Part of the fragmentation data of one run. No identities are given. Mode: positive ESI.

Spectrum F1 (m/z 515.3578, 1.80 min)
133.102 (9), 165.002 (7), 176.960 (11), 191.083 (7), 209.085 (12), 221.131 (3), 233.158 (9), 235.094 (5), 277.206 (31), 303.288 (5), 315.062 (6), 321.114 (30), 403.080 (100), 427.108 (7), 471.256 (7), 496.974 (5)

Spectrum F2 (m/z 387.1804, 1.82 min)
96.996 (8), 104.939 (100), 119.066 (6), 126.910 (20), 232.987 (4), 244.978 (5), 263.072 (13), 265.047 (13), 281.074 (35), 326.946 (10), 331.113 (7), 369.040 (23)

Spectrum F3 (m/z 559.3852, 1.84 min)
133.066 (14), 165.042 (8), 175.117 (8), 177.059 (12), 191.087 (5), 209.157 (5), 221.046 (9), 235.065 (19), 253.023 (7), 255.141 (14), 259.228 (6), 265.129 (11), 277.119 (100), 279.225 (7), 303.227 (5), 309.027 (7), 315.296 (6), 321.140 (24), 323.213 (5), 359.273 (4), 364.957 (6), 447.070 (96), 453.168 (5), 471.193 (13), 515.171 (24), 526.932 (4), 540.831 (6), 542.233 (5)

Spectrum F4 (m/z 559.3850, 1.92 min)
132.961 (18), 165.153 (9), 173.115 (5), 175.084 (8), 177.062 (15), 221.105 (5), 233.165 (9), 235.101 (16), 255.126 (17), 259.153 (5), 265.075 (5), 277.155 (100), 279.114 (4), 303.314 (9), 320.681 (8), 321.222 (18), 323.197 (6), 345.931 (6), 359.220 (16), 364.914 (6), 403.254 (9), 447.130 (90), 453.114 (4), 471.145 (14), 512.821 (4), 515.262 (16), 541.262 (6), 542.313 (4)

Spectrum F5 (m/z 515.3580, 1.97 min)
132.971 (13), 165.043 (8), 176.979 (10), 191.102 (4), 209.055 (7), 233.217 (7), 235.100 (4), 277.145 (29), 279.184 (4), 296.963 (4), 303.206 (4), 315.127 (6), 321.174 (31), 359.146 (6), 403.138 (100), 409.065 (3), 471.254 (4)

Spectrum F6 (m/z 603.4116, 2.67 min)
175.085 (13), 176.957 (32), 191.036 (10), 209.020 (7), 217.083 (10), 221.061 (17), 227.220 (9), 233.052 (16), 235.107 (12), 255.171 (9), 259.287 (7), 265.171 (46), 275.184 (7), 277.126 (100), 279.087 (17), 299.086 (17), 303.252 (19), 305.286 (7), 309.051 (21), 321.204 (54), 403.218 (14), 447.158 (15), 491.241 (77), 497.009 (7), 515.259 (40), 559.256 (24), 584.961 (22), 591.520 (17)

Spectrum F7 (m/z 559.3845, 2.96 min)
132.984 (14), 149.069 (4), 165.102 (12), 175.112 (6), 176.991 (15), 191.129 (6), 209.114 (5), 217.134 (5), 220.906 (8), 233.250 (9), 235.105 (15), 253.015 (6), 255.123 (13), 265.114 (8), 277.105 (100), 279.147 (6), 303.099 (11), 309.117 (4), 321.071 (23), 323.071 (9), 359.120 (17), 364.918 (11), 403.109 (7), 447.146 (85), 453.192 (5), 471.148 (20), 515.138 (16), 540.880 (8)

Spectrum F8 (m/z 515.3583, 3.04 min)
132.928 (11), 164.931 (6), 176.985 (12), 191.062 (4), 209.009 (9), 211.068 (4), 220.961 (5), 233.108 (8), 235.095 (5), 277.168 (26), 279.033 (5), 303.105 (6), 315.072 (8), 321.012 (30), 359.128 (5), 403.091 (100), 427.204 (4), 471.124 (7)

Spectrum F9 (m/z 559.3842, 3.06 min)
133.067 (17), 164.998 (10), 175.117 (5), 176.994 (15), 191.104 (5), 208.930 (5), 221.092 (8), 233.102 (8), 235.097 (15), 252.872 (7), 255.058 (12), 259.170 (4), 265.122 (7), 277.122 (100), 279.153 (7), 303.178 (8), 309.132 (3), 315.251 (3), 321.143 (21), 323.040 (9), 359.065 (11), 364.873 (7), 403.184 (6), 447.108 (81), 452.992 (5), 471.266 (19), 515.244 (22), 540.920 (4)

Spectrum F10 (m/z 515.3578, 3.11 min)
132.967 (12), 164.968 (6), 176.949 (9), 190.950 (4), 209.067 (7), 211.105 (5), 221.127 (5), 233.116 (8), 235.097 (3), 277.119 (29), 279.082 (6), 296.882 (4), 303.135 (5), 315.124 (8), 321.050 (28), 359.111 (4), 403.127 (100), 427.288 (5), 471.228 (4)

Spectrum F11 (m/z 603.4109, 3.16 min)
175.104 (16), 177.057 (26), 191.139 (11), 209.058 (9), 221.036 (16), 227.270 (9), 233.153 (22), 235.123 (13), 247.195 (11), 259.230 (8), 265.159 (43), 277.140 (98), 279.074 (20), 296.997 (8), 299.118 (27), 303.173 (16), 305.121 (8), 309.132 (17), 321.171 (83), 339.323 (15), 353.136 (10), 403.287 (12), 447.267 (9), 491.135 (100), 515.262 (49), 529.497 (9), 559.117 (44), 584.933 (30)

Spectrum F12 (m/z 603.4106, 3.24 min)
149.139 (15), 173.124 (9), 175.103 (20), 176.958 (35), 191.064 (9), 208.898 (13), 219.170 (9), 221.039 (16), 233.179 (31), 235.038 (14), 247.238 (9), 265.262 (54), 271.216 (9), 277.130 (100), 279.095 (22), 299.152 (25), 303.118 (15), 309.161 (14), 321.096 (76), 323.184 (8), 339.279 (7), 367.062 (9), 403.252 (14), 447.347 (8), 491.228 (94), 515.277 (53), 559.163 (27), 585.215 (16)

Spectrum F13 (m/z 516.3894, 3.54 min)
132.960 (4), 177.110 (3), 277.099 (9), 321.034 (3), 359.096 (42), 403.099 (6), 404.111 (11), 471.187 (100)

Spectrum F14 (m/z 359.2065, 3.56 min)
88.921 (15), 120.917 (18), 132.958 (41), 146.982 (3), 164.955 (100), 166.982 (5), 176.967 (24), 191.047 (3), 208.986 (43), 221.102 (6), 227.110 (5), 235.037 (4), 252.916 (16), 271.074 (15), 315.094 (10)

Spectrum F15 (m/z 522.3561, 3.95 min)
183.981 (43), 503.301 (15), 504.306 (100)

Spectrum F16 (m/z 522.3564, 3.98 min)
183.980 (43), 503.290 (16), 504.332 (100)

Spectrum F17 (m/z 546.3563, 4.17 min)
183.967 (37), 527.833 (5), 528.336 (100), 529.227 (30)

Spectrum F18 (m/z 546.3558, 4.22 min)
183.967 (36), 528.328 (100), 529.211 (13)

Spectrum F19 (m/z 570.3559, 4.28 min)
183.967 (16), 371.141 (8), 552.325 (63), 553.264 (100)

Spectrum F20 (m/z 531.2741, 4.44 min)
132.964 (45), 151.063 (5), 156.963 (4), 181.167 (3), 186.997 (4), 199.148 (7), 220.073 (7), 235.064 (100), 237.196 (17), 242.994 (34), 261.108 (12), 277.174 (6), 279.121 (10), 295.201 (6), 307.071 (56), 390.290 (6), 397.103 (33), 411.172 (70), 463.038 (4), 485.233 (5), 486.253 (5), 510.546 (3), 513.321 (10)

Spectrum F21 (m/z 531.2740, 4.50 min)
132.946 (45), 151.007 (7), 157.126 (6), 199.176 (6), 205.234 (4), 220.146 (6), 235.104 (100), 237.150 (13), 243.000 (28), 253.272 (3), 260.967 (11), 278.999 (12), 294.926 (3), 306.995 (68), 397.158 (30), 411.097 (67), 485.140 (3), 486.219 (3), 510.452 (5), 513.272 (9), 514.142 (4)

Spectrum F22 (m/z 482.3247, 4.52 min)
341.238 (55), 464.112 (100), 465.134 (46)

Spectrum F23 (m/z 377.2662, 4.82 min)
88.925 (8), 94.871 (4), 133.068 (16), 151.104 (3), 177.064 (11), 191.159 (4), 195.012 (100), 201.132 (4), 227.024 (15), 319.162 (7), 331.401 (3), 333.146 (12), 339.909 (3), 345.356 (4), 359.208 (35)

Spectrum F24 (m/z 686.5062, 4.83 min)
255.138 (97), 309.279 (8), 387.093 (3), 429.026 (4), 429.935 (4), 431.023 (10), 668.555 (14), 669.257 (100)

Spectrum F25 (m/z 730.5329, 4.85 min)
255.131 (82), 299.185 (3), 309.260 (11), 669.215 (3), 713.149 (100)

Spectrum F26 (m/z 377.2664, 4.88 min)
88.964 (7), 113.006 (5), 115.909 (4), 133.041 (34), 177.182 (17), 195.020 (100), 227.250 (11), 241.083 (4), 243.211 (6), 271.015 (4), 303.145 (9), 317.167 (9), 319.282 (5), 331.085 (7), 333.186 (20), 345.240 (7), 359.260 (40)

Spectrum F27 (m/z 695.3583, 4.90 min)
283.227 (100), 284.286 (7), 307.358 (4), 309.248 (18), 311.243 (5), 395.291 (11), 396.190 (4), 397.405 (3), 421.349 (12), 423.324 (4), 433.037 (3), 509.999 (3), 522.730 (4), 575.414 (4), 603.631 (5), 627.297 (11), 642.429 (9), 649.366 (6), 664.933 (5), 676.815 (8), 677.675 (55), 678.491 (14), 686.208 (4)

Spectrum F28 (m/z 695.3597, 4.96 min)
184.098 (4), 283.229 (100), 309.281 (14), 310.303 (12), 395.282 (14), 396.367 (3), 397.320 (4), 421.450 (10), 423.335 (5), 558.460 (3), 575.452 (5), 603.677 (4), 627.190 (6), 642.331 (6), 649.227 (6), 659.261 (4), 676.626 (5), 677.673 (55), 678.415 (15), 683.775 (3)

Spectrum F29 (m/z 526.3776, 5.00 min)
183.971 (16), 185.067 (7), 186.074 (5), 465.232 (10), 508.312 (100), 509.188 (16)

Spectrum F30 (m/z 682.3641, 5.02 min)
283.289 (20), 284.251 (9), 383.360 (5), 409.282 (9), 577.438 (5), 637.216 (100), 664.042 (3), 664.800 (29), 665.544 (4)

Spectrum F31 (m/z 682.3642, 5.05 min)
283.201 (16), 284.242 (3), 383.255 (5), 409.292 (6), 577.510 (5), 637.208 (100), 664.162 (3), 664.821 (25)

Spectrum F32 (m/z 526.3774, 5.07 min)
183.985 (20), 184.994 (8), 186.056 (5), 465.183 (14), 506.237 (3), 508.317 (100), 509.176 (11)

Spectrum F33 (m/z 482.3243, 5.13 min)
341.237 (55), 421.278 (5), 464.167 (100), 465.282 (11)

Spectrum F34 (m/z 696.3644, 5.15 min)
283.281 (17), 284.249 (6), 309.257 (100), 397.266 (20), 423.274 (38), 425.226 (6), 483.233 (3), 511.522 (6), 513.320 (4), 549.654 (5), 576.515 (7), 577.474 (25), 595.233 (10), 609.170 (4), 678.578 (45), 679.269 (98)

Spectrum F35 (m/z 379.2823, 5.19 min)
123.106 (35), 125.091 (9), 133.171 (10), 141.043 (11), 149.137 (9), 163.173 (10), 165.049 (6), 184.044 (5), 194.992 (8), 208.994 (9), 219.178 (9), 234.877 (6), 250.216 (5), 267.133 (6), 277.085 (11), 280.963 (6), 287.256 (20), 301.226 (12), 319.181 (100), 320.242 (31), 323.116 (26), 333.309 (6), 333.962 (8), 335.134 (13), 337.015 (12), 343.284 (17), 361.179 (97), 370.102 (11)

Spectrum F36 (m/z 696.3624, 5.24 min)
284.319 (4), 309.319 (80), 311.217 (6), 325.267 (3), 356.094 (3), 360.091 (4), 371.366 (3), 397.365 (13), 423.262 (18), 424.414 (5), 425.457 (4), 437.266 (3), 441.140 (5), 511.346 (6), 577.596 (17), 628.228 (8), 633.266 (6), 636.948 (7), 652.634 (7), 678.590 (48), 679.251 (100)

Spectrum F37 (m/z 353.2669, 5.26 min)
109.100 (30), 123.162 (19), 125.147 (10), 133.137 (31), 149.187 (24), 161.105 (16), 163.142 (15), 177.045 (26), 189.135 (8), 215.097 (9), 220.999 (21), 226.815 (11), 237.182 (15), 239.239 (22), 261.263 (21), 273.259 (12), 279.239 (77), 293.205 (33), 295.167 (58), 297.244 (32), 307.257 (25), 309.157 (100), 311.930 (25), 317.085 (16), 325.273 (13), 334.719 (32), 335.311 (91), 336.185 (9)

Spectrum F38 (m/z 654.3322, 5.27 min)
283.332 (16), 351.256 (5), 355.224 (6), 381.331 (4), 465.439 (3), 546.311 (8), 547.341 (8), 635.490 (5), 636.232 (20), 637.182 (100)

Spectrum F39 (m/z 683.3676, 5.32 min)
383.262 (9), 409.392 (13), 577.443 (10), 637.275 (12), 638.221 (100), 665.406 (12)

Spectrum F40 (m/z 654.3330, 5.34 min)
283.334 (17), 309.236 (8), 310.328 (7), 355.332 (5), 381.258 (5), 465.196 (5), 546.328 (14), 547.412 (8), 567.331 (4), 635.354 (6), 636.254 (26), 637.205 (100)

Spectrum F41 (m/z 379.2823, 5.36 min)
95.090 (12), 117.052 (4), 122.991 (17), 124.881 (11), 133.125 (8), 135.093 (5), 201.174 (8), 208.862 (5), 221.233 (12), 225.012 (7), 245.085 (6), 263.231 (4), 263.737 (6), 274.956 (14), 287.147 (15), 293.868 (6), 295.132 (9), 319.226 (50), 320.234 (6), 321.049 (4), 323.183 (13), 329.370 (6), 334.982 (10), 343.308 (11), 347.128 (4), 351.267 (7), 355.721 (7), 361.232 (100)

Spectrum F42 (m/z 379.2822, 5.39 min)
123.036 (21), 125.137 (4), 141.043 (6), 164.899 (15), 179.062 (6), 183.143 (5), 188.948 (5), 237.169 (15), 263.326 (6), 267.323 (4), 275.281 (27), 279.319 (4), 287.193 (13), 305.226 (6), 310.685 (5), 319.201 (52), 320.223 (17), 321.146 (18), 323.238 (16), 331.101 (9), 332.861 (6), 337.040 (4), 347.223 (10), 361.273 (100), 362.372 (8)

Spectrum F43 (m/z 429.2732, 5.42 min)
114.872 (11), 131.866 (12), 155.941 (11), 172.953 (100), 340.929 (74), 371.260 (23)

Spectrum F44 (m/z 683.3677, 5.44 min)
283.231 (3), 309.222 (4), 383.143 (54), 384.270 (5), 395.316 (4), 409.355 (48), 410.425 (16), 438.280 (5), 464.328 (4), 465.327 (3), 498.370 (10), 518.080 (8), 549.623 (6), 551.595 (4), 552.235 (3), 569.949 (4), 577.503 (26), 578.493 (11), 596.352 (5), 607.461 (6), 615.366 (12), 636.996 (7), 637.549 (6), 638.185 (100), 639.676 (3), 644.684 (9), 665.418 (18), 666.344 (10)

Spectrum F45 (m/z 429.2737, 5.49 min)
131.890 (10), 155.917 (10), 172.901 (100), 309.339 (3), 341.000 (65), 371.186 (23)

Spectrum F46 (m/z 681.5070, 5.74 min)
199.891 (17), 255.323 (10), 266.329 (15), 304.226 (11), 309.180 (22), 310.051 (13), 354.222 (10), 382.312 (11), 383.283 (30), 402.276 (19), 408.353 (43), 423.945 (16), 468.316 (11), 482.491 (12), 491.349 (38), 554.784 (14), 563.044 (12), 564.952 (10), 605.491 (11), 613.130 (15), 618.110 (30), 623.256 (30), 635.684 (10), 654.964 (12), 662.764 (12), 663.570 (100), 664.222 (13), 665.926 (27)

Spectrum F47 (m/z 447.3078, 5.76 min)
121.104 (6), 148.990 (4), 165.094 (6), 174.952 (3), 177.032 (7), 191.029 (26), 209.003 (6), 265.304 (12), 343.060 (8), 359.226 (4), 365.275 (15), 375.160 (13), 378.938 (8), 386.815 (6), 417.462 (5), 419.403 (3), 428.378 (4), 429.239 (99), 430.305 (10), 431.034 (100)

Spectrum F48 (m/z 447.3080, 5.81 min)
132.957 (6), 160.995 (5), 189.993 (5), 191.033 (29), 209.011 (4), 235.100 (5), 252.931 (6), 264.264 (44), 265.232 (7), 301.227 (8), 313.139 (3), 343.051 (7), 359.194 (13), 365.382 (21), 379.172 (4), 387.274 (6), 389.248 (9), 402.775 (4), 403.342 (13), 412.473 (6), 417.466 (12), 429.257 (95), 429.980 (6), 430.898 (100)

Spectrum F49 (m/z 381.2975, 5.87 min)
94.931 (8), 97.044 (4), 121.068 (4), 124.888 (10), 227.150 (7), 237.131 (3), 239.156 (8), 265.266 (7), 269.214 (3), 321.170 (100), 363.289 (29)

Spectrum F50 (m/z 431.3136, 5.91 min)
116.876 (12), 133.939 (8), 157.981 (13), 165.188 (3), 174.939 (100), 311.297 (7), 312.286 (4), 341.101 (14), 342.091 (13), 342.961 (89), 373.225 (29), 413.345 (17), 415.241 (4), 416.333 (5), 417.381 (4)

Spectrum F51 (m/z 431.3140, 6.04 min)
116.936 (5), 157.988 (4), 165.096 (4), 174.974 (56), 340.985 (21), 342.005 (19), 343.018 (100), 363.055 (7), 373.294 (9), 376.444 (4), 413.220 (25), 415.109 (5), 416.331 (10), 417.290 (16)

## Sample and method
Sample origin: Mus musculus
Instrument: LTQ-FT Thermo Scientific
Genotype: wild type
Material: hepatocyte lipid droplets
Treatment: fed normal chow diet
Method: phospholipid positive mode LC-MS, FT-ICR
Dataset: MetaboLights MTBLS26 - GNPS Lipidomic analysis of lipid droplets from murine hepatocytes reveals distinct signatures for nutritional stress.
